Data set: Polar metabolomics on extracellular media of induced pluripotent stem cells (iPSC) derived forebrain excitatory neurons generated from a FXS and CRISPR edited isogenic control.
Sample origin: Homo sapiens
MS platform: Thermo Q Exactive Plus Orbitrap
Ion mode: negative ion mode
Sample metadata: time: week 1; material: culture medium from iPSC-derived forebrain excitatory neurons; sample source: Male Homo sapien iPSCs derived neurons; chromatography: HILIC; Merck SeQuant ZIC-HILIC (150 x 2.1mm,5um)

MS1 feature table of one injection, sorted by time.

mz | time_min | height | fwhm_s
126.019 | 14.79 | 4.1e4 | 13
121.059 | 14.79 | 4.0e4 | 16
127.014 | 14.79 | 3.7e4 | 23
139.061 | 14.79 | 3.7e4 | 9
242.068 | 14.79 | 3.7e4 | 4
110.071 | 14.79 | 3.4e4 | 10
227.093 | 14.79 | 3.4e4 | 4
226.084 | 14.79 | 3.0e4 | 7
213.186 | 14.81 | 3.6e4 | 35
128.071 | 14.84 | 4.3e4 | 23
188.939 | 14.84 | 3.1e4 | 9
140.977 | 14.84 | 2.8e4 | 30
90.922 | 14.86 | 3.0e4 | 7
238.949 | 14.86 | 2.9e4 | 30
118.008 | 14.88 | 4.2e4 | 7
159.893 | 14.88 | 3.7e4 | 9
185.118 | 14.88 | 3.3e4 | 6
83.012 | 14.88 | 3.0e4 | 22
116.923 | 14.91 | 4.1e4 | 68
117.020 | 14.93 | 9.8e4 | 10
91.039 | 14.93 | 3.6e4 | 13
120.971 | 14.93 | 3.1e4 | 38
156.920 | 14.93 | 2.9e4 | 15
135.038 | 14.96 | 4.6e4 | 19
132.030 | 14.96 | 3.5e4 | 10
187.098 | 14.96 | 3.3e4 | 25
156.894 | 14.96 | 3.3e4 | 10
109.003 | 14.96 | 3.0e4 | 7
176.941 | 14.96 | 2.9e4 | 15
156.041 | 14.96 | 2.9e4 | 6
93.045 | 14.96 | 2.8e4 | 10
189.041 | 14.98 | 7.0e4 | 9
224.094 | 14.98 | 5.8e4 | 7
144.019 | 14.98 | 5.6e4 | 7
146.046 | 14.98 | 4.7e4 | 12
197.083 | 14.98 | 4.1e4 | 15
268.095 | 14.98 | 3.9e4 | 4
215.068 | 14.98 | 3.8e4 | 19
195.067 | 14.98 | 3.7e4 | 6
122.054 | 14.98 | 3.4e4 | 7
204.052 | 14.98 | 3.2e4 | 9
96.044 | 14.98 | 3.1e4 | 6
186.041 | 14.98 | 3.0e4 | 10
187.081 | 14.98 | 3.0e4 | 9
216.052 | 14.98 | 2.9e4 | 13
167.045 | 14.98 | 2.9e4 | 7
144.044 | 14.98 | 2.9e4 | 12
249.089 | 14.98 | 2.8e4 | 9
153.066 | 14.98 | 2.8e4 | 12
151.039 | 15.01 | 3.3e4 | 30
83.013 | 15.01 | 2.8e4 | 13
121.028 | 15.03 | 2.2e5 | 81
226.109 | 15.03 | 3.3e4 | 10
199.133 | 15.05 | 3.7e4 | 7
201.089 | 15.05 | 3.4e4 | 10
141.091 | 15.05 | 3.0e4 | 6
115.920 | 15.08 | 3.2e4 | 6
116.932 | 15.10 | 4.3e4 | 17
91.039 | 15.10 | 2.9e4 | 7
117.020 | 15.15 | 2.0e5 | 4
241.084 | 15.15 | 1.1e5 | 3
240.089 | 15.15 | 9.7e4 | 3
146.046 | 15.15 | 9.4e4 | 10
115.014 | 15.15 | 8.7e4 | 6
219.088 | 15.15 | 8.4e4 | 26
119.035 | 15.15 | 7.6e4 | 17
239.105 | 15.15 | 7.5e4 | 3
115.029 | 15.15 | 7.4e4 | 41
230.068 | 15.15 | 7.3e4 | 3
117.045 | 15.15 | 6.8e4 | 42
246.100 | 15.15 | 6.3e4 | 4
252.100 | 15.15 | 6.2e4 | 4
224.094 | 15.15 | 6.1e4 | 3
187.073 | 15.15 | 5.7e4 | 10
160.070 | 15.15 | 5.5e4 | 32
164.065 | 15.15 | 5.3e4 | 32
221.068 | 15.15 | 5.0e4 | 3
234.100 | 15.15 | 5.0e4 | 4
206.068 | 15.15 | 4.9e4 | 6
163.050 | 15.15 | 4.7e4 | 9
186.067 | 15.15 | 4.7e4 | 36
271.095 | 15.15 | 4.6e4 | 6
181.051 | 15.15 | 4.6e4 | 9
92.032 | 15.15 | 4.5e4 | 30
92.013 | 15.15 | 4.2e4 | 7
294.111 | 15.15 | 4.1e4 | 4
233.068 | 15.15 | 3.9e4 | 4
296.127 | 15.15 | 3.9e4 | 3
254.105 | 15.15 | 3.8e4 | 10
224.058 | 15.15 | 3.7e4 | 4
266.116 | 15.15 | 3.5e4 | 4
238.085 | 15.15 | 3.4e4 | 4
252.089 | 15.15 | 3.4e4 | 7
226.085 | 15.15 | 3.3e4 | 6
227.094 | 15.15 | 3.3e4 | 4
308.127 | 15.15 | 3.1e4 | 4
260.115 | 15.15 | 3.1e4 | 4
280.095 | 15.15 | 3.1e4 | 4
223.083 | 15.15 | 3.0e4 | 4
240.100 | 15.15 | 2.8e4 | 7
